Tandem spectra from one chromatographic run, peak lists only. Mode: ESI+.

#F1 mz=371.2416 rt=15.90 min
254.249=6; 284.067=6; 329.194=100; 330.198=15

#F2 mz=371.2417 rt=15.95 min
90.013=4; 207.814=3; 254.249=5; 284.068=10; 329.194=100; 330.198=16

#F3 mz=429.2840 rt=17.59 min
122.096=3; 148.974=3; 207.796=4; 249.984=3; 284.067=15; 288.093=3; 300.696=3; 329.766=5; 373.435=4; 387.236=100; 388.240=20; 388.296=3; 389.698=4; 389.725=7; 418.656=3

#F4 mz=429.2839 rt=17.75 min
117.991=4; 142.076=3; 147.983=4; 203.773=4; 207.799=7; 215.051=4; 249.980=5; 269.835=4; 284.067=17; 372.652=4; 383.167=4; 387.236=100; 388.239=20; 389.696=8; 389.726=6; 389.764=5; 411.126=4

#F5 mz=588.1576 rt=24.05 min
166.856=5; 184.951=5; 207.820=9; 212.031=5; 274.335=6; 277.211=6; 284.067=20; 290.939=5; 329.777=5; 336.413=4; 348.922=5; 349.128=5; 360.875=5; 389.709=11; 389.737=5; 395.100=5; 426.076=5; 454.362=5; 467.085=100; 515.470=5; 537.698=6; 538.233=5; 560.195=6; 585.952=6

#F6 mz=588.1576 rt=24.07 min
167.076=4; 189.136=5; 193.005=4; 207.817=7; 223.193=4; 249.955=5; 284.067=18; 298.759=5; 329.790=5; 380.155=5; 389.728=13; 448.876=7; 467.085=100; 468.089=12; 472.576=8; 500.774=4; 559.127=5

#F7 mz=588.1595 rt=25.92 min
156.842=5; 164.082=5; 168.814=4; 169.038=4; 173.025=4; 196.857=4; 207.803=9; 284.067=20; 304.977=4; 329.737=8; 335.157=8; 370.688=5; 373.430=6; 389.698=14; 393.671=5; 436.281=4; 438.519=4; 448.809=6; 467.085=100; 495.021=4; 500.568=5; 532.991=4; 555.194=4; 557.077=5; 575.150=5; 583.945=5

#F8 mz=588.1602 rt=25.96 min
151.012=3; 157.892=4; 190.868=4; 190.871=4; 207.805=5; 220.197=4; 242.302=4; 274.015=4; 284.067=17; 329.738=6; 361.685=5; 372.676=4; 373.421=5; 389.687=13; 389.930=4; 405.366=4; 467.085=100; 468.087=6; 469.890=4; 492.231=4; 508.210=4; 511.140=4; 511.817=5; 562.380=4

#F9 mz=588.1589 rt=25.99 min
177.987=4; 187.928=4; 207.142=5; 207.806=6; 246.857=4; 258.049=4; 284.066=18; 291.752=4; 296.681=4; 299.107=4; 300.984=5; 316.372=4; 329.733=7; 357.416=5; 372.218=4; 373.409=5; 389.666=6; 389.673=6; 389.720=7; 415.444=4; 467.085=100; 468.088=8; 537.703=5; 543.190=4; 556.742=5; 569.763=4; 577.867=4

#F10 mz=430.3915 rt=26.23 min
143.859=3; 207.807=4; 274.343=3; 284.067=9; 311.295=100; 312.299=16; 329.738=3; 335.140=3; 373.411=4; 389.696=6

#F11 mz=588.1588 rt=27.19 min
161.151=4; 207.797=5; 226.136=4; 246.220=4; 250.758=4; 257.221=4; 258.961=4; 269.003=4; 284.067=13; 325.273=4; 329.760=5; 349.653=4; 358.430=5; 366.711=4; 373.453=5; 389.669=4; 389.722=7; 418.679=6; 448.845=6; 467.085=100; 472.652=6

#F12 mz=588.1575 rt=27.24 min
207.793=5; 237.840=4; 250.007=4; 284.067=16; 289.345=5; 329.744=5; 329.757=4; 338.193=4; 361.139=4; 365.745=5; 389.693=9; 389.762=5; 467.085=100; 472.666=6; 537.796=5

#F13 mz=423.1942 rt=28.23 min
115.837=4; 119.943=6; 120.076=4; 133.065=49; 152.958=5; 171.945=5; 201.106=4; 207.801=7; 279.175=100; 280.178=15; 284.068=20; 285.091=4; 294.889=4; 301.157=23; 311.202=4; 349.691=4; 387.654=4; 389.686=10; 389.714=9; 389.747=5; 418.719=6

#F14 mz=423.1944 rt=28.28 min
133.065=53; 134.069=6; 171.173=3; 207.816=4; 254.000=3; 279.175=100; 280.178=15; 284.067=11; 301.158=24; 329.741=5; 335.172=3; 350.789=3; 358.986=3; 363.141=3; 366.034=3; 389.694=6; 389.707=7

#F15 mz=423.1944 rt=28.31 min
105.055=3; 125.094=3; 125.905=4; 133.066=49; 134.069=6; 169.111=4; 173.916=3; 194.238=3; 207.821=5; 220.089=3; 278.033=3; 279.175=100; 280.179=18; 284.067=13; 301.157=20; 302.163=4; 319.166=4; 356.977=3; 365.196=15; 389.693=7; 418.674=4

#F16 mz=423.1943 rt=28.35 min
126.081=4; 129.932=5; 133.065=65; 139.841=4; 165.075=4; 172.937=4; 207.808=6; 210.020=4; 238.777=5; 255.850=5; 274.344=5; 279.175=100; 280.179=20; 284.067=21; 284.261=5; 301.157=21; 319.168=7; 338.860=6; 348.379=6; 363.671=5; 365.195=22; 366.703=4; 389.678=5; 389.706=12; 389.727=6; 405.095=5

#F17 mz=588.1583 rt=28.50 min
173.006=4; 188.965=5; 199.250=4; 207.806=6; 243.901=4; 263.972=4; 284.067=18; 340.397=5; 364.838=4; 373.417=6; 389.692=6; 389.710=9; 401.938=4; 428.210=4; 467.085=100; 491.885=4; 534.802=4; 536.045=5

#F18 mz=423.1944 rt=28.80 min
173.096=3; 207.809=4; 279.175=34; 280.177=4; 284.067=8; 301.157=100; 302.161=8; 319.168=6; 329.711=3; 389.704=3

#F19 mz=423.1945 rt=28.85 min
279.175=44; 280.179=5; 284.067=9; 301.157=100; 302.160=13; 319.168=6; 329.739=4; 342.185=3; 389.670=4; 389.697=3; 418.662=3

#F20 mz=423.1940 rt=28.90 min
176.791=4; 190.841=4; 207.808=7; 207.955=4; 244.192=4; 244.943=4; 270.716=4; 279.175=36; 280.178=4; 284.066=13; 290.001=4; 301.157=100; 302.160=16; 319.167=10; 329.725=7; 335.162=6; 388.775=4; 389.662=10; 418.668=5; 418.691=4

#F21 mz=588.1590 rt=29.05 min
190.996=4; 207.801=7; 215.012=5; 220.799=4; 260.012=5; 284.067=18; 373.447=5; 389.687=7; 389.721=6; 400.032=4; 418.672=6; 436.362=5; 448.806=5; 467.085=100; 468.089=5; 536.986=5; 543.690=5; 584.075=4

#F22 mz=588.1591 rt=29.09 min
155.990=4; 164.996=5; 165.977=5; 171.870=4; 190.789=4; 206.807=4; 207.811=7; 232.275=4; 284.066=17; 329.735=6; 335.743=4; 351.306=4; 373.454=6; 389.689=10; 395.424=4; 411.933=4; 438.154=4; 460.409=5; 467.085=100; 468.088=5; 495.675=4; 523.594=5; 524.417=5; 551.819=4

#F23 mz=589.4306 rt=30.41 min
190.015=5; 207.821=7; 237.106=5; 244.871=5; 249.990=6; 259.112=5; 284.066=20; 329.781=7; 356.435=6; 386.772=5; 389.706=16; 418.671=8; 421.131=5; 432.957=5; 448.872=6; 457.462=5; 467.085=100; 468.088=14; 496.334=12; 537.765=9; 578.526=5; 586.371=5

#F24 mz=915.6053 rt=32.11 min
253.072=7; 269.729=6; 279.312=6; 284.067=23; 328.047=6; 339.252=50; 373.441=8; 389.681=6; 389.732=13; 418.663=9; 448.802=10; 468.421=11; 475.803=7; 595.333=6; 615.498=73; 616.500=24; 633.507=92; 634.511=21; 635.463=22; 646.270=12; 657.507=74; 658.513=31; 659.523=100; 660.527=25; 753.549=23; 754.551=10; 810.214=9; 830.948=7

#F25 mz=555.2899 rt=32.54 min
162.927=6; 180.954=6; 200.861=6; 204.899=6; 207.826=10; 245.046=5; 269.064=6; 284.068=26; 310.870=6; 347.284=6; 368.294=6; 373.425=7; 382.195=5; 389.667=10; 389.696=8; 389.716=13; 389.744=8; 399.052=7; 418.651=9; 433.251=100; 434.255=23; 450.397=5; 458.022=6; 468.559=9; 473.824=6; 474.380=6; 491.114=6; 527.690=6

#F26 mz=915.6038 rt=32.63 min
249.944=7; 284.067=24; 329.732=8; 339.253=23; 373.386=6; 389.702=18; 389.736=6; 448.804=8; 472.562=11; 480.508=6; 521.111=6; 526.911=6; 537.676=7; 553.079=7; 555.590=7; 615.497=100; 616.500=33; 633.449=10; 633.508=41; 634.508=14; 635.469=16; 646.273=15; 657.508=74; 658.511=24; 659.523=44; 660.525=16; 718.590=8; 753.553=41

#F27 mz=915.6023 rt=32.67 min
284.067=19; 317.210=6; 329.719=9; 339.251=26; 389.728=11; 448.785=8; 468.691=9; 518.744=6; 615.498=100; 616.500=33; 617.499=10; 631.488=6; 633.453=11; 633.508=50; 634.511=12; 635.468=15; 637.480=14; 646.248=16; 657.507=70; 658.509=22; 659.523=51; 660.525=13; 662.016=8; 753.549=33; 754.554=9; 803.418=6; 840.444=7; 901.784=6

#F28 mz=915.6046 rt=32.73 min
284.067=19; 321.241=9; 339.252=26; 389.657=5; 389.699=9; 389.713=11; 449.351=6; 565.482=6; 615.497=100; 616.501=40; 617.504=7; 633.450=10; 633.507=49; 634.508=15; 635.465=19; 637.479=6; 646.246=10; 657.508=69; 658.512=27; 659.522=53; 660.528=16; 672.700=6; 680.934=6; 753.550=29; 754.552=8; 830.926=6; 840.459=10; 894.437=6

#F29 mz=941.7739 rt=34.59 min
284.066=9; 339.250=25; 340.251=3; 389.676=4; 646.262=5; 657.505=39; 658.509=17; 659.520=100; 660.525=39; 661.528=4; 810.275=3

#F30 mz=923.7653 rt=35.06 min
249.971=6; 259.938=5; 284.067=24; 319.224=25; 329.705=8; 373.411=8; 379.118=6; 389.680=12; 425.074=6; 468.769=9; 552.179=6; 562.454=6; 609.089=6; 617.268=8; 638.484=6; 639.496=100; 640.499=46; 641.510=56; 642.376=6; 642.514=21; 646.226=16; 768.350=7; 773.769=5; 810.278=7; 840.494=7; 848.800=6

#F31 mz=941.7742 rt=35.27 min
284.067=6; 339.251=28; 389.676=4; 646.201=4; 657.507=41; 658.509=14; 659.522=100; 660.526=34

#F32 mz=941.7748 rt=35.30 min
284.067=7; 339.251=28; 389.691=4; 657.507=35; 658.511=18; 659.522=100; 660.526=36

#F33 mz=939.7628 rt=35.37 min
249.992=5; 257.225=5; 284.067=19; 292.683=5; 329.724=7; 333.928=5; 335.220=7; 337.235=8; 339.251=41; 340.256=7; 373.445=6; 389.698=12; 402.824=5; 418.668=6; 544.196=6; 607.285=5; 639.496=6; 646.261=10; 654.482=6; 655.490=45; 656.495=17; 657.507=100; 658.508=36; 659.523=94; 660.526=28; 715.249=5; 715.956=7; 843.917=5

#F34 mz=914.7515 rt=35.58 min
284.066=12; 317.210=4; 321.242=8; 329.704=4; 339.251=11; 389.701=9; 448.764=3; 545.753=3; 615.497=100; 616.500=43; 617.503=5; 633.451=6; 633.508=38; 634.513=5; 635.467=10; 637.479=4; 646.220=4; 657.508=69; 658.511=28; 659.521=31; 742.111=4; 753.554=5; 810.308=5; 831.014=4

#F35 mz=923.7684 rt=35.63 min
284.066=18; 319.225=30; 325.856=5; 389.709=14; 442.831=5; 448.784=7; 464.793=5; 468.213=8; 583.890=6; 611.327=5; 617.248=9; 633.660=6; 639.497=100; 640.500=45; 641.510=52; 642.516=24; 646.252=13; 705.327=5; 836.820=7; 857.134=7; 890.537=7; 894.123=6; 913.126=6

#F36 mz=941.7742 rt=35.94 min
284.067=5; 339.252=27; 340.256=4; 389.713=3; 646.182=3; 657.507=35; 658.510=17; 659.523=100; 660.527=35

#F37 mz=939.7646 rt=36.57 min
284.067=5; 339.251=23; 340.256=4; 657.508=38; 658.510=14; 659.523=100; 660.526=32

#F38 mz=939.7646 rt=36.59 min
256.761=5; 284.067=18; 319.181=5; 325.811=5; 329.764=6; 335.221=7; 339.251=35; 340.255=9; 362.230=4; 382.217=5; 389.762=12; 418.667=8; 433.908=5; 443.689=4; 494.053=4; 617.319=6; 641.509=5; 646.335=12; 655.492=44; 656.496=16; 657.508=96; 658.511=36; 659.523=100; 660.528=35; 810.309=6; 840.239=5; 840.546=5

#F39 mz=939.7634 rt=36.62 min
284.067=15; 314.875=5; 329.759=6; 335.220=9; 339.251=35; 354.275=5; 372.935=4; 385.661=5; 389.754=12; 410.997=5; 446.990=4; 452.922=5; 537.759=7; 646.323=11; 653.471=5; 653.681=4; 654.485=5; 655.228=5; 655.491=35; 656.495=17; 657.507=100; 658.511=31; 659.524=94; 660.527=30; 704.422=4; 807.707=5; 810.316=6; 864.747=5

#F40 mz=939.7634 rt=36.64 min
284.067=6; 339.252=26; 340.256=3; 389.719=4; 646.299=5; 657.507=48; 658.511=18; 659.523=100; 660.527=37

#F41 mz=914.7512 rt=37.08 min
284.067=9; 321.242=7; 329.754=3; 339.251=18; 389.723=7; 448.832=3; 615.497=100; 616.500=40; 617.503=5; 631.487=3; 633.450=3; 633.507=35; 634.513=6; 635.465=10; 637.480=5; 646.317=6; 657.508=76; 658.511=28; 659.522=29; 810.337=4

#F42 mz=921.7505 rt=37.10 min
247.029=5; 273.817=4; 284.067=19; 291.244=5; 319.226=25; 373.430=6; 388.737=5; 389.707=7; 389.737=7; 393.685=5; 418.660=7; 437.725=4; 448.839=6; 515.418=4; 537.737=6; 543.265=4; 639.497=100; 640.500=36; 641.512=51; 642.516=19; 646.324=10; 656.048=4; 677.756=5; 680.205=5; 810.340=7; 826.531=5

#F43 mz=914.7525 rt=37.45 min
284.067=8; 339.251=14; 389.705=4; 418.656=4; 615.497=100; 616.501=36; 617.503=6; 633.452=4; 633.508=29; 634.509=4; 635.464=10; 646.269=5; 657.508=70; 658.510=28; 659.523=27

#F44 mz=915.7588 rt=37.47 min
284.067=11; 321.242=4; 322.244=3; 329.719=4; 339.252=24; 373.399=3; 389.691=4; 389.717=4; 389.725=4; 537.695=4; 580.828=4; 615.497=100; 616.501=49; 617.502=7; 631.494=5; 633.452=9; 633.508=46; 634.511=15; 635.465=11; 636.471=5; 637.483=6; 646.248=6; 657.508=78; 658.511=36; 659.522=47; 660.530=12; 810.351=3; 840.473=3

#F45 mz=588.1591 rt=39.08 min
207.764=27; 207.851=5; 222.068=4; 284.066=12; 329.790=4; 339.845=4; 389.699=6; 467.084=100; 468.088=5; 532.036=3

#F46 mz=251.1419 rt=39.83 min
55.022=6; 55.037=6; 69.048=7; 90.039=11; 106.077=7; 108.069=7; 128.972=6; 143.859=10; 147.081=14; 148.078=67; 149.047=8; 156.930=7; 203.108=21; 204.104=100; 207.763=70; 207.851=13; 212.829=8; 216.842=7; 233.755=8

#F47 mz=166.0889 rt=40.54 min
84.960=100; 102.971=6; 125.986=51; 130.067=4; 143.997=37; 162.007=6

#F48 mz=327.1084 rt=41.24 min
90.036=4; 98.984=7; 174.992=9; 206.034=28; 207.764=22; 207.851=4; 224.044=13; 251.000=13; 281.102=100; 284.067=9

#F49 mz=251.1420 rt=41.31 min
65.097=7; 72.971=6; 90.036=12; 93.105=6; 101.912=5; 104.071=17; 125.915=7; 143.882=9; 147.081=17; 148.078=63; 165.987=9; 203.108=21; 204.104=100; 207.770=64; 219.168=6; 230.865=6

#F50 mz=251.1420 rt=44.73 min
55.901=6; 55.953=6; 65.916=7; 70.046=7; 81.935=6; 96.861=7; 104.071=17; 126.894=7; 139.043=7; 147.081=9; 148.078=68; 150.088=7; 177.184=6; 186.093=9; 203.108=24; 204.104=100; 207.764=67; 207.851=10; 211.983=7; 219.063=7

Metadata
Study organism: Actinobacteria
Study: Awakening ancient polar Actinobacteria: diversity, evolution and specialized metabolite potential
